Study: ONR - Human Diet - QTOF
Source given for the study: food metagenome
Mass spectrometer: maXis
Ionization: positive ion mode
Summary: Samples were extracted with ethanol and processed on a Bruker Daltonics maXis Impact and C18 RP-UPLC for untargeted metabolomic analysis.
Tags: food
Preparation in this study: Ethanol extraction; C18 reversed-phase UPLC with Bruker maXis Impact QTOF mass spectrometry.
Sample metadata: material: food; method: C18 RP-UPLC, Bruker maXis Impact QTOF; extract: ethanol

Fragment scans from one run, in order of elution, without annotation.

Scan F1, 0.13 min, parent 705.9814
m/z 88.076|11, 602.025|18, 622.022|10, 644.010|100, 645.012|17, 685.991|5, 705.984|40.

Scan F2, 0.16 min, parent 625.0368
m/z 393.971|3, 475.994|2, 477.989|4, 540.007|11, 558.016|4, 622.029|100, 623.031|18.

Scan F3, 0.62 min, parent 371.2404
m/z 118.086|48, 167.116|2, 194.128|6, 195.113|69, 196.117|6, 212.137|3, 237.134|10, 254.161|100, 255.162|8, 369.113|4.

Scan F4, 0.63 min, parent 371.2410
m/z 118.086|39, 167.117|4, 194.129|7, 195.113|57, 196.113|3, 237.133|4, 254.161|100, 255.166|17, 369.122|4.

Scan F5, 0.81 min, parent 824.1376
m/z 159.071|4, 160.076|15, 174.092|39, 175.093|3, 186.092|100, 187.096|9, 201.073|4, 203.052|41, 203.119|85, 204.059|3, 204.121|11, 205.070|4, 622.029|12, 644.012|18.

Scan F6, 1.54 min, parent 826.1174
m/z 146.060|3, 188.070|38, 189.075|6, 203.052|5, 205.098|13, 206.099|2, 249.061|2, 622.030|100, 623.031|12, 624.039|2.

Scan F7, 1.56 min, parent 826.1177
m/z 146.061|3, 188.071|35, 189.073|4, 203.053|5, 205.097|16, 622.029|100, 623.031|15, 644.012|3.

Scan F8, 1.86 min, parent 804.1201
m/z 135.001|5, 183.099|100, 184.101|10, 185.041|4, 644.014|18, 645.024|4.

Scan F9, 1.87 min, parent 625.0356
m/z 393.971|2, 455.989|2, 475.994|2, 477.990|5, 540.006|11, 558.016|3, 622.029|100, 623.032|18.

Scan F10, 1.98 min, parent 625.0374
m/z 393.971|2, 455.987|2, 475.994|2, 477.990|4, 540.006|12, 558.018|3, 622.029|100, 623.032|17.

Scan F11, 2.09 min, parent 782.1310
m/z 135.003|4, 144.081|100, 145.083|17, 159.062|6, 161.106|16, 622.028|19.

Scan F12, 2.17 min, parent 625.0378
m/z 393.971|2, 455.988|2, 475.994|2, 477.989|4, 540.006|11, 558.017|4, 622.029|100, 623.032|18.

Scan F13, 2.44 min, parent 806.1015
m/z 183.103|5, 185.078|75, 186.081|5, 622.032|9, 644.011|100, 645.018|15.

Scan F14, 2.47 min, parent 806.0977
m/z 135.002|3, 185.079|81, 186.081|9, 644.011|100, 645.015|16, 646.016|2.

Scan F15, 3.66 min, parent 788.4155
m/z 129.103|1, 130.106|1, 226.121|1, 227.101|1, 241.128|1, 243.132|1, 269.122|2, 286.150|1, 382.213|1, 469.231|1, 483.259|1, 511.247|1, 528.276|2, 529.276|1, 629.322|1, 640.312|1, 657.319|1, 658.313|2, 675.334|7, 676.341|2, 771.386|8, 772.385|4, 788.415|100.

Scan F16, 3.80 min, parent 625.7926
m/z 97.029|2, 331.955|3, 393.970|4, 413.977|3, 415.972|3, 455.990|3, 475.994|3, 477.991|6, 478.991|4, 535.761|27, 536.264|14, 536.765|5, 540.006|11, 541.009|9, 558.014|4, 559.017|3, 616.787|41, 617.289|29, 617.790|9, 622.029|50, 623.032|100, 624.035|17.

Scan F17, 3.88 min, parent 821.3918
m/z 180.103|8, 199.132|9, 217.134|9, 245.114|100, 246.116|10, 249.125|20, 251.143|11, 261.126|17, 279.134|36, 287.165|9, 297.147|16, 376.195|7, 392.185|9, 489.234|60, 490.241|15, 493.245|18, 494.251|9, 523.257|17, 524.254|7, 559.272|8, 644.017|8, 737.350|23, 738.364|10, 749.348|10, 750.358|7, 767.359|19, 768.360|10, 821.401|10.

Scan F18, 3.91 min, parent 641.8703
m/z 70.065|3, 129.104|6, 130.051|2, 147.077|18, 157.018|2, 173.128|10, 183.151|4, 197.128|3, 201.128|8, 213.161|2, 216.097|2, 226.119|2, 227.105|9, 244.130|100, 245.133|10, 268.163|2, 282.074|6, 288.152|2, 326.186|2, 399.195|2, 485.236|2, 503.246|5, 507.221|2, 550.761|6, 551.268|4, 631.796|9, 632.280|4.

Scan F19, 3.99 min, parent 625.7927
m/z 331.953|3, 393.972|4, 413.976|3, 415.972|2, 455.988|2, 475.998|4, 476.998|2, 477.988|6, 478.989|3, 535.760|9, 536.263|4, 540.007|13, 541.009|10, 558.016|4, 559.019|3, 616.790|12, 617.287|8, 617.791|4, 622.029|53, 623.032|100, 624.034|18.

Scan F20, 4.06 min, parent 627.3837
m/z 86.096|4, 145.050|4, 269.945|3, 457.210|3, 457.710|3, 477.999|6, 478.998|3, 479.996|4, 520.766|4, 527.256|3, 527.761|5, 534.757|4, 535.759|23, 536.261|15, 542.015|8, 543.002|4, 560.014|4, 606.370|3, 615.782|5, 616.287|3, 616.787|48, 617.286|18, 617.790|11, 622.037|5, 623.020|4, 624.035|100, 625.032|21, 627.387|5.

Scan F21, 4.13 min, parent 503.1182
m/z 84.080|6, 120.082|3, 130.049|3, 130.104|3, 136.073|3, 163.039|10, 185.091|3, 199.072|3, 216.146|3, 217.135|3, 226.150|3, 227.107|3, 227.157|3, 229.156|5, 255.065|100, 256.070|30, 257.072|3, 269.141|4, 328.994|3, 471.225|3.

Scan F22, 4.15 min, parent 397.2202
m/z 86.097|6, 95.060|8, 112.083|6, 129.102|9, 131.001|12, 135.004|7, 149.012|5, 238.189|25, 397.219|100.

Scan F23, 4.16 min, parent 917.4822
m/z 226.118|25, 251.144|9, 279.134|10, 355.161|39, 356.168|8, 426.238|4, 454.230|44, 455.232|8, 504.249|5, 567.314|6, 568.303|5, 585.323|100, 586.326|29, 587.329|7, 603.280|7, 633.287|19, 634.301|7, 702.348|9, 732.356|20, 733.358|9, 755.426|4, 833.444|11, 834.444|6, 863.452|38, 864.459|17, 899.477|18, 900.482|11, 917.481|18.

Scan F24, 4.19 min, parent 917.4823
m/z 226.120|38, 251.139|12, 279.135|15, 355.159|52, 356.159|11, 454.229|56, 455.233|13, 504.246|7, 567.314|7, 585.324|100, 586.330|44, 587.333|8, 603.273|8, 624.340|8, 633.287|12, 634.285|11, 703.343|10, 732.360|22, 733.364|8, 833.441|9, 834.442|13, 845.443|10, 863.447|44, 864.446|22, 899.462|24, 900.486|22, 901.507|12, 917.475|24.

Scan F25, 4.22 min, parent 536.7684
m/z 85.028|2, 112.076|11, 414.338|3, 415.339|2, 461.749|3, 527.763|100, 528.263|63, 528.764|25, 529.270|5.

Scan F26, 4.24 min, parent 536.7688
m/z 112.076|7, 145.052|3, 414.337|5, 462.247|3, 481.171|3, 527.763|100, 528.265|49, 528.766|19, 529.267|5.

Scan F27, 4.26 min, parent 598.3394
m/z 70.067|5, 86.097|17, 129.101|13, 136.075|12, 157.132|15, 165.053|6, 166.061|7, 173.130|6, 182.080|10, 185.130|4, 198.121|6, 201.124|4, 226.118|22, 242.186|6, 249.166|5, 286.048|6, 301.071|100, 302.075|34, 366.205|5, 371.167|4, 389.185|13, 393.231|5, 405.215|5, 497.769|4, 506.280|14, 506.780|7, 577.390|8, 578.398|5.

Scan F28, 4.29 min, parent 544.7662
m/z 83.049|4, 91.041|3, 97.028|4, 100.077|3, 115.040|4, 129.102|3, 133.101|3, 135.082|3, 136.076|4, 145.051|4, 161.131|10, 165.091|4, 188.075|4, 255.211|4, 273.224|4, 430.330|7, 431.335|4, 448.342|5, 457.206|35, 457.705|21, 458.209|4, 512.245|4, 526.751|3, 535.761|100, 536.261|60, 536.764|23, 537.281|3, 544.766|11.

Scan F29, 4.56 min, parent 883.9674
m/z 72.082|3, 120.080|3, 136.076|6, 147.076|17, 173.128|18, 201.124|49, 202.130|5, 217.134|12, 244.130|100, 245.132|20, 246.131|3, 252.108|4, 255.169|5, 300.192|51, 301.198|10, 435.258|6, 445.247|4, 463.255|6, 464.260|5, 502.275|5, 652.343|12, 652.847|7, 733.873|9, 734.376|4, 734.876|5, 816.447|4, 817.435|4, 883.967|10.

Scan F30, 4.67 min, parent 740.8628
m/z 70.066|12, 120.082|7, 166.086|8, 167.083|7, 185.094|11, 197.128|7, 209.092|6, 217.134|27, 218.138|9, 226.157|28, 233.096|22, 245.128|15, 255.211|15, 261.126|5, 263.139|100, 264.144|24, 265.141|5, 326.170|9, 389.218|8, 390.225|5, 435.282|9, 489.233|10, 579.388|5, 588.297|8, 610.808|6, 633.332|6, 714.384|11, 715.380|5.

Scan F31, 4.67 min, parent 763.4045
m/z 120.082|5, 130.049|7, 135.002|6, 136.074|6, 140.069|7, 147.077|27, 183.148|11, 201.126|7, 212.101|6, 227.108|11, 230.113|33, 231.116|10, 235.146|9, 244.130|100, 245.134|29, 246.130|6, 263.139|15, 337.223|25, 357.218|10, 365.217|25, 412.220|7, 462.263|6, 596.313|6, 609.340|12.

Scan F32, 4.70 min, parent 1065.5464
m/z 85.028|15, 97.028|5, 115.074|8, 127.040|21, 145.049|64, 163.060|70, 167.105|12, 255.211|84, 256.216|12, 273.222|100, 274.227|18, 285.258|7, 325.113|29, 399.328|11, 400.329|6, 415.322|6, 417.273|5, 417.337|69, 418.339|19, 435.273|27, 579.390|22, 580.393|6, 597.329|4, 741.434|6, 759.382|5, 903.492|23, 904.500|10, 1065.542|52.

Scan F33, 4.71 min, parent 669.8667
m/z 120.081|3, 167.120|4, 199.144|4, 217.130|3, 245.129|9, 246.129|3, 279.171|5, 342.176|4, 343.183|3, 355.157|3, 360.189|7, 361.193|3, 372.189|2, 376.224|25, 377.224|3, 454.226|4, 473.275|100, 474.280|27, 475.280|3, 519.764|2, 528.769|7, 529.268|7, 622.030|25, 623.021|3, 664.335|3.

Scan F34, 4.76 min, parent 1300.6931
m/z 230.112|6, 300.192|13, 337.234|11, 365.225|27, 366.215|5, 397.248|7, 463.250|6, 560.307|7, 577.302|13, 594.326|100, 595.330|36, 596.327|10, 609.338|18, 610.343|12, 707.386|8, 708.379|7, 741.405|5, 804.445|5, 838.444|29, 839.438|7, 839.485|5, 840.458|5, 1001.500|7, 1002.486|8, 1071.589|11, 1072.582|11, 1296.326|5, 1300.695|65.

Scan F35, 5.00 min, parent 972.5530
m/z 200.139|88, 216.134|12, 228.133|48, 308.195|18, 325.190|16, 342.177|16, 455.267|36, 456.274|14, 467.273|12, 537.303|15, 537.808|20, 538.312|13, 583.329|34, 584.335|15, 638.357|23, 639.353|12, 828.463|100, 828.961|90, 829.464|52, 829.963|30, 834.480|21, 896.503|50, 896.845|75, 897.176|78, 897.512|37, 897.847|20, 933.543|23, 972.557|19.

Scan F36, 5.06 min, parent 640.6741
m/z 91.056|6, 119.050|7, 136.075|100, 137.080|10, 161.135|6, 169.135|8, 181.097|23, 258.076|8, 275.104|9, 292.128|14, 293.135|6, 317.181|7, 358.201|7, 497.592|6, 526.250|7, 602.026|17.

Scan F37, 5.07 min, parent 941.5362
m/z 136.075|74, 169.134|32, 181.098|45, 183.150|13, 197.127|18, 211.144|26, 231.170|16, 258.106|11, 275.102|18, 292.129|100, 293.130|17, 326.173|11, 393.176|10, 404.147|12, 421.169|56, 422.175|11, 441.309|37, 559.332|11, 617.289|18, 730.376|12, 730.956|14, 731.456|12, 787.396|10, 825.952|14, 826.457|17, 882.999|13, 921.536|10, 941.531|66.

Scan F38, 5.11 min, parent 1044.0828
m/z 70.066|6, 135.003|7, 228.137|5, 245.114|100, 246.116|12, 340.162|9, 342.185|11, 373.174|9, 453.243|10, 455.265|13, 456.266|5, 486.258|6, 555.329|7, 583.328|32, 584.328|14, 638.353|10, 653.361|5, 682.392|8, 714.869|10, 715.380|10, 827.434|38, 828.431|20, 829.432|7, 834.472|6, 854.469|5, 865.482|6, 1032.611|12, 1033.619|8.

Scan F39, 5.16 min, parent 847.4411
m/z 70.066|2, 120.081|4, 169.095|2, 217.134|5, 245.113|100, 246.117|10, 392.183|3, 471.221|3, 489.234|14, 490.239|3, 560.272|7, 561.276|2.

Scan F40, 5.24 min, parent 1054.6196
m/z 136.075|42, 181.097|14, 183.150|22, 197.127|14, 199.181|31, 211.144|16, 227.177|50, 231.172|18, 258.108|25, 292.129|59, 324.232|12, 390.238|19, 404.143|13, 405.212|19, 407.268|17, 421.172|46, 441.306|36, 518.296|30, 534.253|21, 619.345|21, 647.339|67, 648.343|28, 843.462|15, 844.466|11, 939.039|17, 939.538|13, 956.542|26, 1054.620|100.

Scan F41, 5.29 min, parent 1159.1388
m/z 199.107|11, 227.103|50, 228.106|8, 308.198|7, 326.172|37, 342.183|7, 455.269|10, 475.223|100, 476.229|23, 477.226|6, 537.298|6, 583.325|41, 584.329|11, 603.278|13, 604.289|6, 638.353|17, 639.356|6, 716.366|6, 809.423|9, 865.480|8, 866.483|6, 908.491|11, 1032.617|10, 1033.617|10, 1057.538|60, 1058.542|35, 1059.540|16, 1156.601|6.

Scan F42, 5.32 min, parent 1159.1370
m/z 227.103|43, 228.101|8, 249.131|8, 298.179|6, 326.172|35, 342.181|8, 355.164|6, 409.242|7, 455.262|13, 475.223|100, 476.225|17, 537.308|6, 583.324|34, 584.330|19, 603.284|11, 638.347|12, 764.433|6, 809.423|9, 865.486|12, 866.482|5, 908.500|9, 909.483|6, 933.538|7, 1032.607|19, 1033.608|9, 1057.534|50, 1058.539|32, 1059.539|14.

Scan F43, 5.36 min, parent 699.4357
m/z 251.098|8, 269.104|8, 287.114|4, 333.172|4, 351.183|5, 352.197|3, 353.232|2, 369.197|100, 370.201|18, 371.205|3, 375.222|2, 387.206|96, 388.211|19, 389.209|5, 391.201|2, 622.029|2, 644.013|6, 699.431|21.

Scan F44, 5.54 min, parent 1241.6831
m/z 143.117|36, 183.150|29, 211.143|38, 233.130|43, 258.110|35, 261.124|39, 441.306|100, 442.309|32, 649.322|49, 649.825|39, 723.362|32, 730.952|45, 731.456|38, 734.372|52, 734.882|39, 807.909|45, 808.407|28, 864.442|33, 864.957|43, 898.556|31, 920.993|39, 1094.665|32, 1131.075|39, 1131.578|61, 1132.075|43, 1151.693|71, 1152.691|35, 1241.674|34.

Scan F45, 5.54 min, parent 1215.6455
m/z 217.133|5, 226.121|4, 245.114|100, 246.117|13, 316.168|5, 355.161|9, 392.183|10, 454.230|9, 489.235|45, 490.238|12, 491.235|4, 525.265|5, 560.273|35, 561.271|11, 562.282|4, 624.331|8, 625.336|3, 659.343|5, 737.423|3, 850.468|3, 885.979|4, 886.479|4, 936.013|3, 1093.089|5, 1094.587|3, 1109.565|4, 1130.108|3, 1215.646|20.

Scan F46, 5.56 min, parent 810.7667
m/z 70.066|13, 143.119|6, 198.123|8, 217.135|11, 226.119|15, 227.100|6, 245.114|100, 246.116|14, 316.170|6, 355.162|11, 356.161|5, 392.185|6, 454.236|4, 738.406|4, 786.931|5, 788.422|4, 801.420|4.

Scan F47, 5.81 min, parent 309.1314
m/z 70.066|17, 83.060|5, 84.046|6, 84.080|8, 86.098|4, 95.062|4, 109.066|4, 110.071|43, 111.073|5, 112.087|6, 152.145|12, 157.105|5, 162.103|5, 176.118|8, 183.070|13, 188.121|4, 201.079|8, 219.092|4, 231.125|21, 237.099|5, 237.138|5, 309.131|100.

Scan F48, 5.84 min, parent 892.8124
m/z 70.067|12, 115.088|13, 120.082|18, 166.086|13, 199.108|28, 217.134|16, 226.120|30, 227.103|100, 228.103|13, 245.127|11, 265.155|25, 298.181|7, 326.171|40, 327.175|14, 355.162|33, 454.228|20, 471.224|15, 491.250|45, 492.249|25, 570.303|8, 727.403|10, 735.364|16, 786.919|11, 806.407|8, 850.449|8, 850.974|9, 885.977|17, 886.481|9.

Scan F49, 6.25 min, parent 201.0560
m/z 89.038|3, 103.056|4, 115.054|100, 116.059|5, 131.051|3, 143.049|17, 144.049|3, 155.060|4, 159.047|7, 171.043|14, 173.059|4, 201.053|17.

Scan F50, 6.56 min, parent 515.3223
m/z 133.101|8, 184.074|100, 261.225|5, 513.351|54.

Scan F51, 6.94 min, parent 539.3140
m/z 86.098|10, 104.107|37, 125.001|3, 146.983|31, 184.073|19, 311.185|3, 313.171|2, 319.200|3, 337.274|23, 439.222|3, 473.203|2, 483.248|100, 484.253|18, 485.262|4, 502.337|2, 536.823|2, 537.305|49.
